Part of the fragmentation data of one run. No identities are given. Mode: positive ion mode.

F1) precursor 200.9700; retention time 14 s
TALL, above 50% of base peak	190.9888
MEDIUM, 15-50%	84.9599 134.9989 162.9939 200.9731
SHORT, below 15%	141.1024 153.0096 172.9782 191.9896

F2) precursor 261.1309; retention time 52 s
TALL, above 50% of base peak	86.0966 261.1308
MEDIUM, 15-50%	132.1022
SHORT, below 15%	84.0446 170.1176

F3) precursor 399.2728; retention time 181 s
TALL, above 50% of base peak	399.2721
SHORT, below 15%	69.0764 76.9764 84.0811 86.0963 376.1700

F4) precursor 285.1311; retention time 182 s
TALL, above 50% of base peak	285.1313
SHORT, below 15%	76.9917 157.8274 225.0908 239.1783

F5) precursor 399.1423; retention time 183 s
TALL, above 50% of base peak	399.1446
MEDIUM, 15-50%	65.0307 75.0073 84.8908 85.0446 86.0966 90.8604 91.0968 223.1174
SHORT, below 15%	56.0590

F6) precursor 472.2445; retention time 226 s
TALL, above 50% of base peak	180.1022
MEDIUM, 15-50%	303.1707 347.1626
SHORT, below 15%	124.0755

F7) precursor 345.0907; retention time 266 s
TALL, above 50% of base peak	228.0481
MEDIUM, 15-50%	274.0532
SHORT, below 15%	345.0901

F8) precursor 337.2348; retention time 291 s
TALL, above 50% of base peak	337.2330
MEDIUM, 15-50%	209.1332 319.2199
SHORT, below 15%	137.1548 148.8837

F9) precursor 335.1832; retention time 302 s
TALL, above 50% of base peak	335.1828
SHORT, below 15%	77.0506 80.0499

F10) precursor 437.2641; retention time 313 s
TALL, above 50% of base peak	437.2599
SHORT, below 15%	56.9146 119.0857 131.0853 145.1004 159.1170 173.1317 185.1321 187.1483 285.8155

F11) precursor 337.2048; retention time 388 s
TALL, above 50% of base peak	337.2051
SHORT, below 15%	95.0854 133.1606 168.9428 319.1957

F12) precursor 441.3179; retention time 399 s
TALL, above 50% of base peak	441.3190
MEDIUM, 15-50%	115.0367
SHORT, below 15%	95.0858 326.8246 379.4035

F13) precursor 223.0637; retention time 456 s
TALL, above 50% of base peak	223.0641
MEDIUM, 15-50%	69.2762 183.3166
SHORT, below 15%	55.9803 56.5996 80.8046 165.5944

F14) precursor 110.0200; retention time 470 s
TALL, above 50% of base peak	87.0042
MEDIUM, 15-50%	72.9375
SHORT, below 15%	67.0546 77.9992 90.9479 96.0094

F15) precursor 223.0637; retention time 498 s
TALL, above 50% of base peak	223.0632
SHORT, below 15%	52.6297 58.9420 66.5085 85.3570 106.5164 134.3775 187.3290 188.5076 193.4721

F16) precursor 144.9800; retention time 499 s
TALL, above 50% of base peak	121.9662
MEDIUM, 15-50%	62.9295 103.9556

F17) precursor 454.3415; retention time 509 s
TALL, above 50% of base peak	454.3418
SHORT, below 15%	70.8860 73.0701 75.9151 81.9452 139.9531 172.0497

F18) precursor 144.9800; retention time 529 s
TALL, above 50% of base peak	121.9662
MEDIUM, 15-50%	62.9295
SHORT, below 15%	103.9556

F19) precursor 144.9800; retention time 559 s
TALL, above 50% of base peak	121.9662
MEDIUM, 15-50%	62.9295
SHORT, below 15%	103.9557

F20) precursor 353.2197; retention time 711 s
TALL, above 50% of base peak	230.1403
MEDIUM, 15-50%	124.0872 148.0872

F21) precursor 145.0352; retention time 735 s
TALL, above 50% of base peak	122.0193
MEDIUM, 15-50%	121.9662
SHORT, below 15%	62.9295 84.9599 97.0077 103.9554 140.0297

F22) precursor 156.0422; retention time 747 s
TALL, above 50% of base peak	72.9374 113.9640 156.0420
MEDIUM, 15-50%	74.0968 90.9478 131.9742 142.9670
SHORT, below 15%	102.9483

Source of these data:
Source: Mus musculus
MS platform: Q Exactive
Preparation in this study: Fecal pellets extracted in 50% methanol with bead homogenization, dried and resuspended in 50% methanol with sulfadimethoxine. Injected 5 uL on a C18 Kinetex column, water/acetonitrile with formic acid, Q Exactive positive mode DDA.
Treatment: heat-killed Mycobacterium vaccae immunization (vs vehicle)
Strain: C57BL/6N
Time: day 62
Latitude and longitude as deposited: 40.10 N, 107.25 W
Setting: normal light:dark cycle
Material: feces
Method: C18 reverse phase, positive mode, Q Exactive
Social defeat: SD
Title: ONR Primary - Stool
